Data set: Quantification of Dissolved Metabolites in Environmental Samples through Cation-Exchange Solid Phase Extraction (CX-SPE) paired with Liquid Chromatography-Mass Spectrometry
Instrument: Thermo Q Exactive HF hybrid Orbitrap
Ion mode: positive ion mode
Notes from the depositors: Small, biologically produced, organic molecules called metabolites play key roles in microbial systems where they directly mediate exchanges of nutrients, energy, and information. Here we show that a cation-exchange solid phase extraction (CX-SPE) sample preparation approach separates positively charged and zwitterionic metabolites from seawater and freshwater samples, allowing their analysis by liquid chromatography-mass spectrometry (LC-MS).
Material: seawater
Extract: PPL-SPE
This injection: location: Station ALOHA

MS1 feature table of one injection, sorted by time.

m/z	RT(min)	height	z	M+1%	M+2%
210.149	7.69	3.6e4	-	-	-
160.108	7.69	3.6e4	-	-	-
467.147	7.69	3.4e4	-	-	-
247.166	7.69	2.9e4	-	-	-
262.144	7.69	2.7e4	-	-	-
276.144	7.69	2.7e4	-	-	-
145.986	7.70	3.1e4	-	-	-
216.096	7.70	3.0e4	-	-	-
296.149	7.70	2.9e4	-	-	-
172.153	7.70	2.1e4	-	-	-
237.087	7.73	7.5e4	-	-	-
424.186	7.73	7.5e4	-	-	-
133.063	7.73	4.1e4	-	-	-
466.991	7.73	2.8e4	-	-	-
278.139	7.73	1.9e4	-	-	-
204.123	7.75	1.4e5	-	-	-
222.113	7.75	3.7e4	-	-	-
411.261	7.75	2.5e4	-	-	-
140.071	7.75	2.4e4	-	-	-
225.087	7.75	2.0e4	-	-	-
353.207	7.76	3.0e4	-	-	-
657.255	7.76	2.2e4	-	-	-
111.081	7.78	1.8e4	-	-	-
124.100	7.80	7.2e4	-	-	-
251.055	7.80	5.6e4	-	-	-
236.128	7.80	2.5e4	-	-	-
224.100	7.80	2.4e4	-	-	-
235.107	7.80	2.1e4	-	-	-
124.040	7.80	1.8e4	-	-	-
282.134	7.80	1.6e4	-	-	-
268.175	7.81	1.1e5	-	-	-
461.139	7.81	4.8e4	-	-	-
211.108	7.81	2.0e4	-	-	-
523.231	7.81	1.7e4	-	-	-
579.277	7.83	1.8e4	-	-	-
180.160	7.85	2.8e4	-	-	-
97.084	7.85	1.9e4	-	-	-
140.082	7.86	1.5e5	-	-	-
102.067	7.86	1.2e5	-	-	-
103.087	7.86	9.9e4	-	-	-
154.097	7.86	8.8e4	-	-	-
151.098	7.86	8.7e4	-	-	-
96.056	7.86	7.7e4	-	-	-
168.113	7.86	7.6e4	-	-	-
252.049	7.86	5.1e4	-	-	-
181.108	7.86	4.6e4	-	-	-
395.216	7.86	4.4e4	-	-	-
179.093	7.86	4.4e4	-	-	-
177.113	7.86	3.6e4	-	-	-
101.108	7.86	3.0e4	-	-	-
184.108	7.86	3.0e4	-	-	-
117.103	7.86	2.8e4	-	-	-
218.103	7.86	2.7e4	-	-	-
162.103	7.86	2.6e4	-	-	-
180.113	7.86	2.4e4	-	-	-
143.118	7.86	2.3e4	-	-	-
195.113	7.86	2.2e4	-	-	-
418.291	7.86	2.2e4	-	-	-
136.076	7.86	1.9e4	-	-	-
279.134	7.86	1.8e4	-	-	-
158.097	7.86	1.8e4	-	-	-
278.903	7.86	1.7e4	-	-	-
112.062	7.88	6.0e4	-	-	-
181.033	7.88	3.0e4	-	-	-
198.076	7.88	2.5e4	-	-	-
122.060	7.88	2.5e4	-	-	-
315.301	7.88	2.4e4	-	-	-
318.300	7.88	2.1e4	-	-	-
447.692	7.88	2.0e4	-	-	-
100.040	7.88	2.0e4	-	-	-
76.076	7.88	1.9e4	-	-	-
92.071	7.88	1.8e4	-	-	-
237.076	7.89	2.8e4	-	-	-
137.107	7.89	2.5e4	-	-	-
226.211	7.89	2.4e4	-	-	-
68.050	7.91	2.5e4	-	-	-
298.165	7.91	2.4e4	-	-	-
121.029	7.91	2.3e4	-	-	-
255.134	7.91	2.1e4	-	-	-
114.055	7.91	2.0e4	-	-	-
394.189	7.91	1.6e4	-	-	-
133.072	7.92	3.6e4	-	-	-
166.108	7.92	3.2e4	-	-	-
155.054	7.94	1.3e5	-	-	-
113.060	7.94	2.0e4	-	-	-
108.081	7.94	2.0e4	-	-	-
78.956	7.94	1.9e4	-	-	-
266.175	7.96	3.5e4	-	-	-
250.107	7.96	3.5e4	-	-	-
131.126	7.96	2.2e4	-	-	-
223.108	7.96	2.0e4	-	-	-
422.203	7.96	1.9e4	-	-	-
349.994	7.96	1.8e4	-	-	-
317.182	7.96	1.7e4	-	-	-
153.066	7.97	2.4e4	-	-	-
278.139	7.97	1.7e4	-	-	-
144.928	7.99	1.9e4	-	-	-
208.133	8.00	1.7e4	-	-	-
196.133	8.02	4.7e4	-	-	-
240.160	8.02	4.0e4	-	-	-
406.204	8.02	3.6e4	-	-	-
152.071	8.02	2.3e4	-	-	-
371.229	8.02	2.0e4	-	-	-
103.956	8.02	1.8e4	-	-	-
279.159	8.02	1.7e4	-	-	-
137.046	8.04	3.6e4	-	-	-
208.170	8.04	2.4e4	-	-	-
135.044	8.04	2.1e4	-	-	-
273.147	8.04	2.0e4	-	-	-
141.034	8.05	3.5e4	-	-	-
381.109	8.05	2.4e4	-	-	-
398.125	8.05	2.4e4	-	-	-
91.042	8.05	1.9e4	-	-	-
121.040	8.08	3.1e4	-	-	-
139.143	8.10	2.3e4	-	-	-
411.260	8.10	2.0e4	-	-	-
211.108	8.10	2.0e4	-	-	-
287.110	8.11	3.1e4	-	-	-
354.051	8.11	2.8e4	-	-	-
225.123	8.11	2.1e4	-	-	-
209.129	8.11	2.0e4	-	-	-
312.040	8.11	1.8e4	-	-	-
282.170	8.11	1.7e4	-	-	-
158.118	8.13	2.5e4	-	-	-
254.139	8.13	2.5e4	-	-	-
102.055	8.13	2.3e4	-	-	-
548.073	8.13	2.3e4	-	-	-
237.087	8.13	2.1e4	-	-	-
652.977	8.13	2.1e4	-	-	-
148.112	8.13	1.8e4	-	-	-
300.144	8.13	1.7e4	-	-	-
650.979	8.14	3.4e4	-	-	-
285.181	8.14	2.3e4	-	-	-
453.190	8.14	2.2e4	-	-	-
310.165	8.14	2.0e4	-	-	-
128.144	8.16	6.7e4	-	-	-
235.108	8.16	2.5e4	-	-	-
278.139	8.16	2.1e4	-	-	-
506.205	8.16	2.0e4	-	-	-
297.144	8.16	1.7e4	-	-	-
105.045	8.18	1.1e5	-	-	-
158.081	8.18	2.5e4	-	-	-
166.086	8.19	2.9e4	-	-	-
225.087	8.19	2.6e4	-	-	-
401.248	8.19	2.5e4	-	-	-
211.071	8.19	2.1e4	-	-	-
109.102	8.19	2.1e4	-	-	-
374.181	8.19	1.9e4	-	-	-
299.124	8.19	1.7e4	-	-	-
198.037	8.21	4.2e4	-	-	-
178.058	8.21	3.1e4	-	-	-
266.139	8.21	2.8e4	-	-	-
449.338	8.21	2.6e4	-	-	-
238.129	8.21	2.3e4	-	-	-
284.197	8.21	2.2e4	-	-	-
422.203	8.21	2.0e4	-	-	-
255.134	8.22	2.1e4	-	-	-
174.124	8.22	1.8e4	-	-	-
421.049	8.22	1.7e4	-	-	-
412.390	8.24	1.2e5	-	-	-
410.374	8.24	3.8e4	-	-	-
216.124	8.24	2.8e4	-	-	-
680.480	8.24	2.5e4	-	-	-
201.087	8.24	2.3e4	-	-	-
172.153	8.24	2.3e4	-	-	-
326.160	8.24	2.2e4	-	-	-
318.155	8.24	2.1e4	-	-	-
155.082	8.24	2.1e4	-	-	-
313.143	8.24	2.0e4	-	-	-
180.160	8.24	1.9e4	-	-	-
152.118	8.24	1.9e4	-	-	-
141.102	8.24	1.9e4	-	-	-
180.113	8.24	1.9e4	-	-	-
412.197	8.24	1.7e4	-	-	-
496.220	8.24	1.6e4	-	-	-
205.090	8.25	3.6e4	-	-	-
388.196	8.25	3.1e4	-	-	-
284.149	8.25	2.6e4	-	-	-
398.180	8.25	2.2e4	-	-	-
379.172	8.25	2.2e4	-	-	-
394.189	8.25	2.2e4	-	-	-
132.056	8.25	2.1e4	-	-	-
118.111	8.25	2.0e4	-	-	-
136.076	8.25	1.8e4	-	-	-
176.092	8.25	1.8e4	-	-	-
182.118	8.25	1.8e4	-	-	-
281.113	8.25	1.7e4	-	-	-
138.055	8.27	1.3e5	-	-	-
186.185	8.27	2.7e4	-	-	-
149.060	8.27	1.9e4	-	-	-
218.103	8.27	1.8e4	-	-	-
91.042	8.27	1.8e4	-	-	-
346.150	8.27	1.7e4	-	-	-
114.987	8.28	6.1e4	-	-	-
524.216	8.28	4.8e4	-	-	-
229.122	8.28	2.9e4	-	-	-
229.199	8.28	2.3e4	-	-	-
330.155	8.28	2.3e4	-	-	-
288.144	8.28	2.3e4	-	-	-
97.065	8.28	2.2e4	-	-	-
427.023	8.28	2.2e4	-	-	-
312.888	8.28	2.1e4	-	-	-
143.118	8.28	2.0e4	-	-	-
315.845	8.28	2.0e4	-	-	-
423.027	8.28	1.8e4	-	-	-
243.105	8.30	5.6e4	-	-	-
262.144	8.30	2.8e4	-	-	-
113.060	8.30	2.1e4	-	-	-
397.398	8.30	2.0e4	-	-	-
114.055	8.30	1.9e4	-	-	-
140.871	8.33	2.0e4	-	-	-
204.124	8.33	1.8e4	-	-	-
200.035	8.35	4.4e4	-	-	-
425.025	8.35	4.3e4	-	-	-
220.133	8.35	2.3e4	-	-	-
286.165	8.35	2.2e4	-	-	-
164.107	8.35	2.0e4	-	-	-
406.056	8.35	1.8e4	-	-	-
285.181	8.36	2.5e4	-	-	-
118.117	8.38	6.0e4	-	-	-
240.123	8.38	2.6e4	-	-	-
181.097	8.38	2.6e4	-	-	-
113.046	8.38	1.7e4	-	-	-
328.160	8.39	9.1e4	-	-	-
154.050	8.39	6.0e4	-	-	-
198.149	8.39	3.3e4	-	-	-
437.893	8.39	3.1e4	-	-	-
279.159	8.39	2.0e4	-	-	-
264.123	8.39	2.0e4	-	-	-
278.139	8.39	1.7e4	-	-	-
165.924	8.42	2.8e4	-	-	-
167.922	8.42	2.5e4	-	-	-
198.076	8.42	2.2e4	-	-	-
297.160	8.42	2.0e4	-	-	-
140.071	8.42	1.8e4	-	-	-
335.985	8.44	1.4e5	-	-	-
549.071	8.44	1.0e5	-	-	-
396.395	8.44	9.0e4	-	-	-
439.891	8.44	7.2e4	-	-	-
392.288	8.44	5.7e4	-	-	-
114.103	8.44	5.2e4	-	-	-
385.197	8.44	5.0e4	-	-	-
290.072	8.44	4.9e4	-	-	-
265.118	8.44	4.4e4	-	-	-
139.098	8.44	4.2e4	-	-	-
245.079	8.44	3.8e4	-	-	-
202.108	8.44	3.6e4	-	-	-
441.889	8.44	3.5e4	-	-	-
152.118	8.44	3.5e4	-	-	-
224.092	8.44	3.2e4	-	-	-
541.800	8.44	3.1e4	-	-	-
128.071	8.44	3.1e4	-	-	-
235.165	8.44	3.0e4	-	-	-
384.165	8.44	2.9e4	-	-	-
295.129	8.44	2.9e4	-	-	-
354.051	8.44	2.9e4	-	-	-
318.300	8.44	2.9e4	-	-	-
400.197	8.44	2.7e4	-	-	-
98.097	8.44	2.7e4	-	-	-
242.139	8.44	2.5e4	-	-	-
131.126	8.44	2.5e4	-	-	-
127.062	8.44	2.5e4	-	-	-
207.124	8.44	2.4e4	-	-	-
317.171	8.44	2.4e4	-	-	-
412.196	8.44	2.3e4	-	-	-
172.153	8.44	2.3e4	-	-	-
136.994	8.44	2.2e4	-	-	-
150.113	8.44	2.2e4	-	-	-
255.134	8.44	2.2e4	-	-	-
428.191	8.44	2.2e4	-	-	-
239.102	8.44	2.1e4	-	-	-
422.203	8.44	2.1e4	-	-	-
213.160	8.44	2.1e4	-	-	-
164.093	8.44	2.1e4	-	-	-
67.030	8.44	2.0e4	-	-	-
416.192	8.44	1.9e4	-	-	-
547.073	8.46	7.6e4	-	-	-
186.222	8.46	2.3e4	-	-	-
280.119	8.46	2.2e4	-	-	-
140.054	8.46	2.2e4	-	-	-
253.118	8.46	2.0e4	-	-	-
167.082	8.46	2.0e4	-	-	-
133.064	8.47	3.8e4	-	-	-
143.154	8.47	3.0e4	-	-	-
102.055	8.47	2.4e4	-	-	-
289.176	8.47	2.3e4	-	-	-
414.176	8.47	2.3e4	-	-	-
284.197	8.47	1.9e4	-	-	-
372.166	8.47	1.9e4	-	-	-
122.060	8.47	1.9e4	-	-	-
108.081	8.47	1.8e4	-	-	-
153.102	8.47	1.8e4	-	-	-
68.050	8.47	1.7e4	-	-	-
105.045	8.49	1.2e5	-	-	-
313.996	8.49	2.4e4	-	-	-
185.092	8.49	2.3e4	-	-	-
283.129	8.49	2.3e4	-	-	-
397.398	8.49	1.9e4	-	-	-
379.172	8.50	2.5e4	-	-	-
120.066	8.52	6.4e4	-	-	-
256.155	8.52	2.6e4	-	-	-
297.145	8.52	2.5e4	-	-	-
309.145	8.52	2.1e4	-	-	-
126.137	8.53	1.1e5	-	-	-
80.132	8.53	4.6e4	-	-	-
497.118	8.53	3.4e4	-	-	-
182.081	8.53	2.4e4	-	-	-
496.119	8.53	2.2e4	-	-	-
135.044	8.53	2.0e4	-	-	-
113.060	8.53	2.0e4	-	-	-
237.153	8.53	1.8e4	-	-	-
109.102	8.55	2.2e4	-	-	-
97.065	8.55	1.9e4	-	-	-
89.108	8.55	1.6e4	-	-	-
224.149	8.56	1.4e5	-	-	-
164.107	8.56	2.0e4	-	-	-
264.123	8.56	1.8e4	-	-	-
422.202	8.56	1.8e4	-	-	-
456.027	8.58	8.3e4	-	-	-
294.134	8.58	4.9e4	-	-	-
170.118	8.58	4.2e4	-	-	-
237.076	8.58	2.3e4	-	-	-
296.149	8.58	2.2e4	-	-	-
275.091	8.58	2.2e4	-	-	-
124.041	8.58	2.1e4	-	-	-
140.057	8.58	1.9e4	-	-	-
353.936	8.60	6.0e4	-	-	-
236.081	8.60	4.7e4	-	-	-
267.134	8.60	3.0e4	-	-	-
125.038	8.60	2.9e4	-	-	-
209.154	8.60	2.3e4	-	-	-
218.936	8.60	2.1e4	-	-	-
195.113	8.60	2.0e4	-	-	-
145.076	8.60	2.0e4	-	-	-
168.065	8.60	1.8e4	-	-	-
318.300	8.60	1.7e4	-	-	-
104.107	8.60	1.6e4	-	-	-
656.253	8.61	5.3e4	-	-	-
131.156	8.61	1.8e4	-	-	-
233.915	8.61	1.7e4	-	-	-
438.193	8.63	8.8e4	-	-	-
467.147	8.63	3.6e4	-	-	-
445.667	8.63	3.3e4	-	-	-
180.160	8.63	1.8e4	-	-	-
201.087	8.63	1.8e4	-	-	-
405.200	8.64	1.1e5	-	-	-
447.159	8.64	7.6e4	-	-	-
252.049	8.64	5.8e4	-	-	-
251.055	8.64	5.3e4	-	-	-
579.277	8.64	2.3e4	-	-	-
164.007	8.66	6.8e4	-	-	-
142.098	8.67	1.5e5	-	-	-
89.071	8.67	1.4e5	-	-	-
140.118	8.67	1.4e5	-	-	-
139.098	8.67	1.4e5	-	-	-
163.098	8.67	1.3e5	-	-	-
117.066	8.67	1.1e5	-	-	-
145.097	8.67	1.1e5	-	-	-
128.082	8.67	1.1e5	-	-	-
114.066	8.67	1.1e5	-	-	-
149.082	8.67	1.1e5	-	-	-
178.108	8.67	1.0e5	-	-	-
148.087	8.67	9.9e4	-	-	-
139.087	8.67	9.1e4	-	-	-
167.093	8.67	8.8e4	-	-	-
131.082	8.67	8.8e4	-	-	-
100.051	8.67	8.4e4	-	-	-
175.098	8.67	7.7e4	-	-	-
164.093	8.67	7.3e4	-	-	-
138.066	8.67	7.3e4	-	-	-
141.102	8.67	6.6e4	-	-	-
141.113	8.67	6.0e4	-	-	-
180.113	8.67	5.8e4	-	-	-
108.056	8.67	5.6e4	-	-	-
143.118	8.67	5.4e4	-	-	-
420.120	8.67	4.9e4	-	-	-
162.102	8.67	4.9e4	-	-	-
153.102	8.67	4.8e4	-	-	-
184.108	8.67	4.6e4	-	-	-
381.109	8.67	4.2e4	-	-	-
137.107	8.67	4.0e4	-	-	-
176.092	8.67	3.9e4	-	-	-
160.108	8.67	3.5e4	-	-	-
241.119	8.67	3.4e4	-	-	-
135.067	8.67	3.3e4	-	-	-
261.145	8.67	2.9e4	-	-	-
137.071	8.67	2.8e4	-	-	-
217.108	8.67	2.7e4	-	-	-
245.150	8.67	2.6e4	-	-	-
253.119	8.67	2.4e4	-	-	-
68.050	8.67	2.3e4	-	-	-
431.014	8.69	9.9e4	-	-	-
678.996	8.69	2.7e4	-	-	-
120.056	8.69	2.4e4	-	-	-
657.254	8.69	2.2e4	-	-	-
382.201	8.69	2.0e4	-	-	-
349.994	8.69	1.9e4	-	-	-
152.071	8.69	1.8e4	-	-	-
131.165	8.69	1.8e4	-	-	-
465.256	8.71	1.0e5	-	-	-
